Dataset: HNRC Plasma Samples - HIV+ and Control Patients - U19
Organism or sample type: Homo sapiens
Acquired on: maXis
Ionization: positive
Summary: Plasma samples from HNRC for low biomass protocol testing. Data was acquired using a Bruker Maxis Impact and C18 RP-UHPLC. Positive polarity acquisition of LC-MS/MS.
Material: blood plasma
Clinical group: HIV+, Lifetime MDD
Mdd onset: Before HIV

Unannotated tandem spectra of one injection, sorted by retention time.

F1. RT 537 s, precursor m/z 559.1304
'559.1304','100'; '357.0660','10'; '225.0608','6'; '339.2635','6'; '281.1698','6'; '299.0606','5'; '301.0591','5'; '356.0699','5'; '80.9485','5'; '358.0681','5';
'223.0657','3'; '557.3794','3'; '284.0628','3'; '557.4548','3'; '64.9764','3'; '301.2211','3'

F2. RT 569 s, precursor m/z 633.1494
'633.1505','100'; '357.0696','9'; '356.0719','6'; '223.0622','5'; '355.0713','5'; '299.0627','5'; '285.0102','5'; '301.0539','4'; '287.0105','4'; '361.0277','4';
'225.0441','3'; '283.0511','3'; '300.0609','3'; '286.0132','3'; '358.0696','3'; '359.0630','2'; '73.0469','2'; '302.0606','2'

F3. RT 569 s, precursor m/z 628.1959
'355.0694','100'; '223.0637','51'; '356.0706','40'; '299.0615','36'; '285.0104','36'; '371.1011','23'; '357.0688','23'; '359.0290','20'; '225.0435','18'; '281.0511','17';
'266.9989','16'; '224.0624','14'; '300.0613','13'; '341.0182','9'; '286.0115','9'; '360.0328','9'; '297.0820','9'; '430.0910','7'

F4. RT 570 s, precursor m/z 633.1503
'633.1494','100'; '357.0655','13'; '356.0714','7'; '299.0612','6'; '355.0704','6'; '301.0606','5'; '223.0617','5'; '285.0095','4'; '287.0084','4'; '358.0694','4';
'225.0587','3'; '227.0416','2'; '359.0323','2'; '361.0222','2'; '224.0658','2'; '300.0663','2'; '360.0321','2'; '286.0078','2'

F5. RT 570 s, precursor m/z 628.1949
'355.0689','100'; '223.0637','52'; '299.0629','52'; '285.0110','42'; '356.0695','31'; '359.0270','28'; '357.0699','23'; '225.0443','22'; '371.1002','21'; '266.9996','17';
'224.0649','16'; '300.0632','13'; '429.0888','13'; '286.0089','12'; '281.0497','11'; '341.0165','10'; '297.0813','9'; '372.0984','8'

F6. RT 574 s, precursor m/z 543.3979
'543.4006','100'; '261.1450','24'; '184.8875','9'; '181.0826','6'; '283.2529','6'; '149.1312','5'

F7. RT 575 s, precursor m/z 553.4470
'550.6298','100'; '551.6326','66'; '111.0442','12'; '123.0431','8'; '115.0729','8'; '298.3458','7'; '184.8858','6'; '464.1375','6'; '279.2206','6'; '127.0740','5';
'97.1031','5'; '107.0835','5'; '551.3458','5'; '189.1640','5'; '303.2463','5'

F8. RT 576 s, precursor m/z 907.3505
'907.3504','100'; '887.3695','1'; '886.3798','1'

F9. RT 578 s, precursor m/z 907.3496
'907.3498','100'

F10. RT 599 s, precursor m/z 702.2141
'355.0704','100'; '299.0619','42'; '223.0633','37'; '359.0283','33'; '356.0709','31'; '371.1012','22'; '429.0887','21'; '285.0083','19'; '357.0690','17'; '225.0429','14';
'281.0512','13'; '341.0193','12'; '360.0297','11'; '297.0831','10'; '167.0541','10'; '430.0874','10'; '266.9988','9'; '372.1036','8'

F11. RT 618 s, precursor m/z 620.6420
'540.0055','100'; '477.9892','37'; '558.0167','34'; '393.9711','23'; '475.9943','20'; '455.9883','18'; '415.9703','13'; '541.0086','11'; '331.9552','11'; '413.9788','11';
'351.9601','10'; '289.9439','6'; '457.9866','5'; '287.9466','5'; '373.9624','5'; '269.9357','5'; '478.9873','4'; '353.9560','4'

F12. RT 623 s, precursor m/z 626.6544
'623.0306','100'; '624.0353','100'; '541.0095','19'; '542.0148','15'; '625.0380','11'; '478.9934','10'; '622.0349','9'; '190.9013','8'; '284.8132','5'; '394.9744','5';
'477.9897','5'; '414.9860','4'; '332.9536','4'; '476.9995','4'; '475.9886','4'; '456.9926','4'; '457.9859','4'; '623.9603','4'

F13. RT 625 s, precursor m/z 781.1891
'781.1891','100'; '355.0689','15'; '356.0740','13'; '357.0656','11'; '281.0531','6'; '359.0268','6'; '299.0649','5'; '284.8119','5'; '300.0641','5'; '372.1049','5';
'301.0590','4'; '358.0695','4'; '149.0431','4'; '361.0270','4'; '360.0336','4'; '371.0988','4'; '223.0619','4'; '430.0899','4'

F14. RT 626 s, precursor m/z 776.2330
'355.0693','100'; '299.0625','43'; '371.1003','41'; '223.0641','38'; '356.0699','35'; '359.0287','30'; '285.0095','25'; '429.0862','24'; '357.0665','19'; '281.0513','16';
'360.0297','13'; '300.0635','12'; '225.0429','11'; '341.0200','11'; '372.1031','11'; '445.1207','11'; '297.0832','9'; '430.0927','9'

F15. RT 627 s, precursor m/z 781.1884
'781.1881','100'; '355.0703','12'; '357.0679','12'; '356.0720','7'; '299.0618','7'; '301.0615','6'; '223.0624','6'; '359.0273','6'; '360.0304','4'; '361.0260','4';
'287.0071','3'; '373.1005','3'; '225.0598','3'; '431.0917','3'; '358.0682','3'; '372.1017','3'; '167.0559','2'; '224.0641','2'

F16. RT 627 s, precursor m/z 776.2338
'355.0705','100'; '299.0630','37'; '371.1009','33'; '356.0705','29'; '223.0639','29'; '359.0292','28'; '429.0890','24'; '357.0709','18'; '281.0495','14'; '285.0101','14';
'341.0175','12'; '372.1034','11'; '225.0450','10'; '430.0909','10'; '445.1209','9'; '300.0599','8'; '297.0807','7'; '301.0610','7'

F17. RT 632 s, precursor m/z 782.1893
'782.1906','100'; '190.9018','29'; '355.0694','19'; '357.0680','17'; '301.0569','12'; '356.0715','11'; '284.8143','10'; '441.2533','9'

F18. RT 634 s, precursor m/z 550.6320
'550.6268','100'; '142.9371','20'; '223.0667','8'; '181.0823','7'

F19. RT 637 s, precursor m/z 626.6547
'623.0318','100'; '624.0352','89'; '542.0078','16'; '541.0123','14'; '625.0328','11'; '190.9016','9'; '478.9912','6'; '355.0687','6'; '559.0101','5'; '560.0196','5';
'415.9693','5'; '540.0050','5'; '416.9667','5'; '477.9883','5'; '622.0309','4'; '289.9411','4'; '394.9748','4'; '393.9706','4'

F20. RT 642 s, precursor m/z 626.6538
'623.0312','100'; '624.0356','80'; '625.0356','10'; '355.0670','10'; '541.0046','7'; '622.0313','7'; '299.0623','7'; '559.0137','7'; '542.0092','6'; '223.0615','5';
'394.9760','5'; '540.0087','5'; '190.9004','5'; '477.9944','4'; '478.9935','4'; '331.9598','4'; '416.9778','3'; '415.9680','3'

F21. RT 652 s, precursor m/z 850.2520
'355.0704','100'; '371.1015','42'; '356.0717','33'; '359.0297','31'; '429.0888','28'; '299.0637','25'; '223.0643','22'; '357.0702','20'; '445.1219','12'; '430.0906','11';
'372.1024','11'; '285.0100','11'; '281.0526','11'; '373.0985','10'; '341.0212','10'; '360.0279','10'; '300.0635','8'; '297.0835','8'

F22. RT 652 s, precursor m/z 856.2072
'856.2093','100'; '357.0686','52'; '355.0703','42'; '356.0714','39'; '223.0623','23'; '373.0978','23'; '358.0717','18'; '301.0578','16'; '299.0626','15'; '431.0856','14';
'361.0256','14'; '359.0302','12'; '372.1010','12'; '360.0268','12'; '300.0652','12'; '371.1020','10'; '287.0101','10'; '359.0675','9'

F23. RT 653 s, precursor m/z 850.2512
'355.0704','100'; '371.1014','40'; '356.0712','36'; '359.0291','34'; '299.0617','31'; '429.0894','24'; '223.0641','22'; '357.0691','18'; '285.0110','16'; '372.1008','13';
'445.1183','11'; '281.0506','10'; '430.0918','10'; '360.0277','10'; '297.0820','9'; '341.0179','9'; '300.0631','7'; '373.0956','7'

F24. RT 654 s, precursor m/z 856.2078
'856.2122','100'; '357.0682','50'; '355.0697','42'; '356.0721','35'; '373.1020','25'; '361.0280','23'; '358.0700','22'; '223.0615','19'; '299.0588','19'; '301.0602','15';
'359.0286','15'; '372.1042','14'; '360.0252','13'; '432.0847','13'; '300.0619','11'; '374.0934','9'; '359.0614','9'; '431.0883','8'

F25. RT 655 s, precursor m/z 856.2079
'856.2056','100'; '357.0689','70'; '355.0722','47'; '356.0713','44'; '358.0678','30'; '373.0988','30'; '372.1015','26'; '361.0284','24'; '223.0628','23'; '359.0289','20';
'299.0634','18'; '301.0631','17'; '149.0465','13'; '431.0853','13'; '300.0645','13'; '447.1213','13'; '281.0538','12'; '371.1040','11'

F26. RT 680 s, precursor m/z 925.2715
'355.0702','100'; '371.1012','46'; '356.0716','37'; '429.0892','37'; '299.0612','29'; '359.0293','29'; '223.0635','25'; '357.0674','22'; '372.1022','18'; '445.1188','18';
'285.0111','15'; '430.0886','14'; '341.0179','12'; '373.0970','12'; '281.0500','11'; '431.0901','10'; '297.0840','9'; '360.0292','9'

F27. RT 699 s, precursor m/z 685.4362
'685.4355','100'; '223.0962','1'

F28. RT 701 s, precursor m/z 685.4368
'685.4369','100'

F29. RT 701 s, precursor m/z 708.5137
'607.3919','100'; '663.4537','96'; '495.2676','90'; '551.3303','80'; '664.4583','43'; '552.3293','43'; '608.3952','37'; '496.2695','25'; '439.2034','15'; '665.4643','15';
'609.4019','9'; '553.3302','8'; '497.2721','6'; '363.1745','4'; '325.2039','3'; '705.4747','3'; '663.3619','3'; '190.8990','3'

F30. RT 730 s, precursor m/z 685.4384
'685.4355','100'; '216.9211','15'; '226.9511','8'; '255.1253','7'; '218.9211','6'; '90.9779','6'; '163.0003','6'; '205.0431','4'; '82.9470','4'; '259.1234','4';
'267.1313','4'; '401.1770','4'; '217.0421','4'

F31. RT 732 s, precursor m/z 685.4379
'685.4362','100'; '226.9530','7'; '135.0039','5'; '341.0169','5'; '90.9758','4'; '176.0668','4'; '147.0060','4'; '158.9634','4'; '478.9803','4'; '193.0842','4';
'149.0173','4'

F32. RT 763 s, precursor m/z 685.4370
'685.4358','100'; '226.9500','17'; '158.9632','10'; '216.9248','6'; '156.9865','5'; '176.0693','5'; '163.0010','5'; '269.1387','5'

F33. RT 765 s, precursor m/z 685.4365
'685.4344','100'; '226.9524','13'; '158.9643','10'; '156.9887','7'; '123.0434','5'; '132.9856','5'; '216.9266','5'; '176.0701','5'; '184.9829','5'; '281.0053','5';
'204.0610','5'; '325.1702','4'

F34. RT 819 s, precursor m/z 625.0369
'622.0287','100'; '623.0315','19'; '540.0059','12'; '477.9902','5'; '558.0170','4'; '455.9886','3'; '475.9927','3'; '393.9705','2'

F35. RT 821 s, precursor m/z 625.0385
'622.0287','100'; '623.0319','19'; '540.0063','12'; '477.9899','4'; '558.0165','4'; '393.9712','3'; '475.9938','3'; '455.9895','2'
